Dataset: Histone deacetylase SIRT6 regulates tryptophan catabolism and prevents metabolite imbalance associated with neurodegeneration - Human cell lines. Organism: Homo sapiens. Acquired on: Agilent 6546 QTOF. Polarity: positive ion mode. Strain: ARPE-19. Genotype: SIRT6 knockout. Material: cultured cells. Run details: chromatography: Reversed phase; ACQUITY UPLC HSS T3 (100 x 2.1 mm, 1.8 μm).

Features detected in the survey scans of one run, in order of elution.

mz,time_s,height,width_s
98.512,1157,3.3e4,55
127.961,1157,1.9e4,43
181.988,1158,5.0e4,83
72.937,1158,2.7e4,74
109.943,1160,4.6e4,59
127.457,1160,3.0e4,48
149.988,1161,8.4e4,81
349.447,1161,1.7e4,79
110.008,1162,5.4e4,91
304.891,1162,3.0e4,58
112.955,1163,5.3e4,79
147.970,1163,4.9e4,54
109.022,1163,4.3e4,55
154.966,1165,2.7e4,81
140.951,1166,4.6e4,75
351.435,1166,4.2e4,76
181.977,1166,2.1e4,70
348.946,1167,7.1e4,79
195.993,1167,4.3e4,80
143.959,1170,2.7e4,90
96.961,1173,4.8e4,127
357.447,1173,2.5e4,103
197.992,1173,1.8e4,129
96.011,1175,2.9e4,71
371.949,1176,2.1e4,86
350.932,1178,3.2e4,117
138.480,1180,1.9e4,75
118.094,1200,3.2e4,6
118.094,1216,3.4e4,18
118.094,1275,3.4e4,14
118.093,1287,3.4e4,10
